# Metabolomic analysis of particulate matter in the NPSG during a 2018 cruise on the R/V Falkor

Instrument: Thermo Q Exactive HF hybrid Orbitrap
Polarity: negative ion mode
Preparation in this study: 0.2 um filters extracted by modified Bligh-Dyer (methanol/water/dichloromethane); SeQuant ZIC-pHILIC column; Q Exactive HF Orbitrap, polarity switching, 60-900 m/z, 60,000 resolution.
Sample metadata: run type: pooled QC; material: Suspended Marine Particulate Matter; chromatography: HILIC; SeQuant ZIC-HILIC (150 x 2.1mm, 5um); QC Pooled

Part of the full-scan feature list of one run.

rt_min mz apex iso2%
18.33 108.039 1.2e5 -
18.33 277.130 1.0e5 -
18.34 133.059 1.2e5 -
18.36 155.999 1.3e5 -
18.37 227.307 1.9e5 -
18.37 190.073 1.7e5 -
18.37 60.979 1.4e5 -
18.37 127.039 1.2e5 -
18.40 60.974 1.6e5 -
18.40 101.060 1.6e5 -
18.42 61.027 3.0e5 -
18.43 61.002 5.9e5 -
18.43 133.984 4.7e5 -
18.43 206.952 2.4e5 -
18.43 80.011 1.4e5 -
18.43 165.078 1.1e5 -
18.43 127.050 8.9e4 -
18.43 110.024 8.7e4 -
18.45 119.060 9.8e4 -
18.46 60.967 2.3e5 -
18.46 191.975 1.8e5 -
18.46 84.008 1.2e5 -
18.48 148.961 5.5e5 -
18.48 137.940 1.1e5 -
18.48 171.102 9.6e4 -
18.49 61.998 1.7e5 -
18.49 215.093 1.2e5 -
18.49 89.023 1.1e5 -
18.52 191.057 1.2e5 -
18.52 346.872 9.7e4 -
18.54 60.870 6.1e5 -
18.54 90.009 4.0e5 -
18.54 93.008 3.4e5 -
18.54 101.023 1.4e5 -
18.54 150.959 1.3e5 -
18.54 203.093 1.1e5 -
18.56 96.911 1.6e5 -
18.56 134.960 1.1e5 -
18.57 61.036 2.3e5 -
18.59 149.994 8.9e4 -
18.60 100.003 1.1e5 -
18.60 249.970 1.1e5 -
18.60 166.054 1.1e5 -
18.60 155.999 1.0e5 -
18.60 135.019 8.6e4 -
18.62 60.869 5.1e5 -
18.62 94.004 1.8e5 -
18.62 185.082 1.4e5 -
18.62 60.974 1.3e5 -
18.63 86.024 5.4e5 -
18.63 133.051 5.3e5 -
18.63 107.024 5.2e5 -
18.63 65.997 5.1e5 -
18.63 123.055 5.1e5 -
18.63 95.024 5.0e5 -
18.63 121.040 5.0e5 -
18.63 124.051 4.1e5 -
18.63 149.046 3.5e5 -
18.63 125.035 3.3e5 -
18.63 111.055 3.2e5 -
18.63 137.035 3.0e5 -
18.63 140.046 2.6e5 -
18.63 96.008 2.4e5 -
18.63 69.008 2.2e5 -
18.63 67.029 1.9e5 -
18.63 139.050 1.9e5 -
18.63 135.055 1.8e5 -
18.63 138.030 1.6e5 -
18.63 184.062 1.6e5 -
18.63 84.019 1.6e5 -
18.63 127.050 1.6e5 -
18.63 76.003 1.4e5 -
18.63 151.050 1.3e5 -
18.63 160.062 1.3e5 -
18.63 135.030 1.2e5 -
18.63 191.057 1.2e5 -
18.65 188.057 1.3e5 -
18.65 199.062 9.8e4 -
18.66 61.027 2.2e5 -
18.66 95.979 9.6e4 -
18.68 138.066 3.9e5 -
18.68 166.061 2.0e5 -
18.68 134.071 1.7e5 -
18.68 85.028 1.6e5 -
18.68 191.093 1.4e5 -
18.68 159.030 1.0e5 -
18.68 146.054 7.7e4 -
18.69 256.947 1.8e5 -
18.69 94.029 1.7e5 -
18.69 143.070 9.7e4 -
18.69 214.080 7.7e4 -
18.71 172.062 2.6e5 -
18.71 89.013 2.0e5 -
18.71 176.046 1.2e5 -
18.71 219.088 9.1e4 -
18.72 92.959 1.3e5 -
18.72 87.019 9.7e4 -
18.74 174.067 1.5e5 -
18.74 277.130 1.4e5 -
18.77 61.009 1.7e5 -
18.79 110.035 4.4e5 -
18.79 120.019 2.0e5 -
18.79 178.062 1.6e5 -
18.79 191.057 1.5e5 -
18.79 193.073 1.4e5 -
18.79 228.089 1.3e5 -
18.82 227.307 1.8e5 -
18.82 346.872 1.4e5 -
18.83 108.056 1.3e5 -
18.83 127.050 1.1e5 -
18.85 198.955 1.3e5 -
18.85 116.927 1.2e5 -
18.85 129.091 1.1e5 -
18.88 61.027 1.9e5 -
18.89 60.870 5.9e5 -
18.89 259.119 9.4e4 -
18.91 216.089 1.4e5 -
18.92 115.039 1.6e5 -
18.92 155.999 1.0e5 -
18.98 60.870 5.7e5 -
19.02 149.962 9.8e4 -
19.03 127.050 1.6e5 -
19.03 100.039 1.2e5 -
19.03 160.062 9.8e4 -
19.03 119.060 8.1e4 -
19.05 213.149 8.2e4 -
19.06 107.037 1.1e5 -
19.09 67.029 2.1e5 -
19.09 60.974 1.3e5 -
19.09 165.077 1.2e5 -
19.09 135.030 1.2e5 -
19.09 94.003 1.2e5 -
19.09 150.958 1.1e5 -
19.09 155.999 8.9e4 -
19.11 103.039 7.2e4 -
19.12 272.925 1.1e5 -
19.14 80.964 3.7e5 -
19.14 96.911 1.5e5 -
19.14 213.073 1.3e5 -
19.14 200.094 9.6e4 -
19.15 121.028 1.8e5 -
19.17 137.940 5.3e5 -
19.17 89.013 1.9e5 -
19.17 183.067 1.6e5 -
19.17 133.059 1.4e5 -
19.17 87.019 1.4e5 -
19.17 215.092 1.2e5 -
19.18 121.051 5.6e5 -
19.18 61.027 2.7e5 -
19.18 164.082 1.0e5 -
19.18 105.959 8.4e4 -
19.20 94.913 1.6e5 -
19.20 117.045 8.4e4 -
19.21 122.966 9.6e4 -
19.21 129.018 9.0e4 -
19.25 109.941 2.0e5 -
19.25 110.024 1.2e5 -
19.25 127.050 1.2e5 -
19.25 76.987 1.1e5 -
19.25 98.035 1.0e5 -
19.25 225.089 9.5e4 -
19.25 191.093 9.1e4 -
19.25 117.018 9.1e4 -
19.26 148.961 5.4e5 -
19.26 339.905 1.6e5 -
19.28 60.870 6.0e5 -
19.29 166.054 9.9e4 -
19.29 129.029 8.3e4 -
19.29 204.089 7.4e4 -
19.31 184.937 3.1e5 -
19.31 227.307 1.8e5 -
19.31 94.963 1.1e5 -
19.31 160.062 1.1e5 -
19.32 173.082 2.1e5 -
19.32 61.009 2.0e5 -
19.32 92.959 1.0e5 -
19.34 61.017 5.4e5 -
19.34 227.303 1.9e5 -
19.34 100.003 1.5e5 -
19.34 84.008 1.4e5 -
19.35 230.967 9.2e4 -
19.38 164.082 1.1e5 -
19.40 72.008 1.4e5 -
19.40 188.057 1.2e5 -
19.40 132.019 7.2e4 -
19.41 61.027 3.2e5 -
19.41 60.979 1.3e5 -
19.43 60.870 5.4e5 -
19.43 89.023 1.2e5 -
19.43 210.078 8.2e4 -
19.49 61.003 2.6e5 -
19.49 61.009 1.5e5 -
19.49 95.979 1.2e5 -
19.49 348.870 1.0e5 -
19.51 227.307 1.9e5 -
19.51 127.039 1.5e5 -
19.51 198.956 1.1e5 -
19.52 61.036 1.9e5 -
19.54 85.028 1.2e5 -
19.54 159.030 9.6e4 -
19.55 146.071 2.3e5 -
19.55 174.067 1.5e5 -
19.55 156.056 1.4e5 -
19.57 213.149 8.4e4 -
19.58 130.040 5.6e5 -
19.58 162.066 3.8e5 -
19.58 133.040 2.4e5 -
19.58 172.062 2.0e5 -
19.58 190.073 2.0e5 -
19.58 201.077 1.9e5 -
19.58 215.093 1.3e5 -
19.58 230.068 7.7e4 -
19.60 93.008 4.0e5 -
19.60 119.024 3.1e5 -
19.60 94.029 2.1e5 -
19.60 89.013 2.0e5 -
19.60 96.056 1.9e5 -
19.60 120.019 1.9e5 -
19.60 178.061 1.8e5 -
19.60 191.057 1.8e5 -
19.60 210.078 1.8e5 -
19.60 158.046 1.8e5 -
19.60 84.008 1.7e5 -
19.60 142.040 1.5e5 -
19.60 228.089 1.5e5 -
19.60 149.035 1.5e5 -
19.60 76.987 1.4e5 -
19.60 151.050 1.3e5 -
19.60 230.104 1.2e5 -
19.60 154.061 1.2e5 -
19.60 147.030 1.2e5 -
19.60 196.062 8.4e4 -
19.61 60.975 2.0e5 -
19.61 166.957 1.0e5 -
19.61 117.019 9.4e4 -
19.63 160.051 3.1e5 -
19.63 67.029 2.2e5 -
19.63 179.057 1.6e5 -
19.63 188.057 1.4e5 -
19.63 137.046 1.4e5 -
19.63 225.089 1.2e5 -
19.63 200.094 1.2e5 -
19.64 82.040 5.1e5 -
19.64 157.051 5.0e5 -
19.64 108.019 4.9e5 -
19.64 125.035 4.8e5 -
19.64 111.055 4.5e5 -
19.64 121.040 3.7e5 -
19.64 152.046 3.2e5 -
19.64 202.073 2.5e5 -
19.64 144.056 2.3e5 -
19.64 84.019 1.8e5 -
19.64 162.078 1.4e5 -
19.64 135.030 1.3e5 -
19.64 112.039 1.1e5 -
19.64 191.093 1.0e5 -
19.64 79.029 8.4e4 -
19.66 118.040 6.0e5 -
19.66 171.067 4.9e5 -
19.66 161.046 2.3e5 -
19.66 123.019 2.1e5 -
19.66 110.043 1.7e5 -
19.66 193.073 1.4e5 -
19.66 164.082 1.4e5 -
19.66 165.077 1.3e5 -
19.66 173.977 1.0e5 -
19.67 203.093 1.7e5 -
19.67 219.088 8.9e4 -
19.67 348.870 8.9e4 -
19.69 125.899 1.2e5 -
19.71 95.979 1.3e5 -
19.71 174.974 1.1e5 -
19.72 107.037 1.4e5 -
19.74 322.919 1.1e5 -
19.75 113.035 3.0e5 -
19.75 94.004 2.6e5 -
19.75 76.003 1.8e5 -
19.75 101.034 1.8e5 -
19.75 160.062 1.5e5 -
19.77 198.956 1.3e5 -
19.78 98.035 1.6e5 -
19.80 61.009 1.8e5 -
19.80 304.920 8.3e4 -
19.81 61.027 2.3e5 -
19.81 117.018 1.1e5 -
19.83 127.039 1.2e5 -
19.84 135.970 1.6e5 -
19.84 215.092 1.3e5 -
19.84 155.999 1.3e5 -
19.86 110.035 5.9e5 -
19.86 123.055 5.9e5 -
19.86 97.040 4.8e5 -
19.86 121.040 4.2e5 -
19.86 111.019 3.6e5 -
19.86 166.061 2.8e5 -
19.86 60.957 2.6e5 -
19.86 61.036 2.2e5 -
19.86 108.056 2.0e5 -
19.86 104.024 1.5e5 -
19.86 185.082 1.0e5 -
19.87 85.028 1.3e5 -
19.89 60.870 5.3e5 -
19.89 105.959 1.6e5 -
19.89 228.089 1.2e5 -
19.90 108.019 5.6e5 -
19.90 86.024 4.9e5 -
19.90 177.077 3.3e5 -
19.90 193.073 1.6e5 -
19.90 151.050 1.4e5 -
19.94 89.023 1.3e5 -
19.95 89.013 1.4e5 -
19.97 60.870 5.6e5 -
19.97 60.974 1.7e5 -
19.97 127.039 9.0e4 -
19.98 101.023 1.4e5 -
19.98 174.974 1.1e5 -
19.98 164.082 9.5e4 -
20.00 205.072 1.8e5 -
20.01 277.130 1.2e5 -
20.03 191.057 1.6e5 -
20.03 256.947 1.2e5 -
20.03 100.003 1.1e5 -
20.03 119.060 1.1e5 -
20.03 222.915 1.0e5 -
20.04 175.062 4.1e5 -
20.04 248.922 1.6e5 -
20.04 110.024 1.3e5 -
20.04 200.094 7.2e4 -
20.06 133.059 9.8e4 -
20.07 61.009 1.8e5 -
20.07 216.089 1.8e5 -
20.07 84.019 1.7e5 -
20.07 304.921 1.1e5 -
20.07 280.906 8.6e4 -
20.09 90.009 3.6e5 -
20.09 61.036 2.1e5 -
20.09 191.093 1.3e5 -
20.09 60.977 1.2e5 -
20.09 108.039 1.2e5 -
20.09 135.019 9.7e4 -
20.12 94.913 1.3e5 -
20.12 257.922 1.1e5 -
20.12 89.023 9.8e4 -
20.12 97.065 6.7e4 -
20.12 166.054 6.6e4 -
20.13 227.307 1.6e5 -
20.15 96.911 1.9e5 -
20.17 183.067 1.2e5 -
20.17 185.082 1.1e5 -
20.17 137.046 7.7e4 -
20.21 60.870 5.5e5 -
20.21 117.018 1.2e5 -
20.23 138.030 2.9e5 -
20.23 114.019 2.2e5 -
20.23 176.046 1.2e5 -
20.23 164.082 1.2e5 -
20.24 198.956 1.5e5 -
20.24 277.918 1.2e5 -
20.27 174.067 1.5e5 -
20.29 60.870 5.5e5 -
20.29 206.937 8.1e4 -
20.30 157.015 1.2e5 -
20.30 213.073 9.7e4 -
20.32 61.009 1.2e5 -
20.33 60.968 2.7e5 -
20.33 185.082 8.9e4 -
20.33 116.927 8.0e4 -
20.37 451.853 1.1e5 -
20.38 61.027 3.1e5 -
20.40 172.976 3.7e5 -
20.40 280.905 1.3e5 -
20.41 365.885 2.1e5 -
20.41 339.904 1.5e5 -
20.41 259.119 1.1e5 -
20.41 165.077 7.6e4 -
20.43 238.949 2.4e5 -
20.43 143.107 2.1e5 -
20.43 198.956 1.4e5 -
20.43 173.977 1.3e5 -
20.44 124.051 5.6e5 -
20.44 142.962 4.4e5 -
20.44 141.965 3.9e5 -
20.44 139.050 2.1e5 -
20.44 110.024 1.8e5 -
20.44 201.077 1.7e5 -
20.44 191.057 1.7e5 -
20.44 178.062 1.6e5 -
20.44 108.056 1.6e5 -
20.44 164.082 1.3e5 -
20.44 193.073 1.3e5 -
20.44 108.038 1.0e5 -
20.44 215.092 9.6e4 -
20.46 199.170 1.2e5 -
20.47 150.030 2.2e5 -
20.47 60.957 2.0e5 -
20.47 118.941 1.1e5 -
20.49 206.937 2.7e5 -
20.49 98.966 2.3e5 -
20.49 107.037 1.4e5 -
20.49 406.859 7.8e4 -
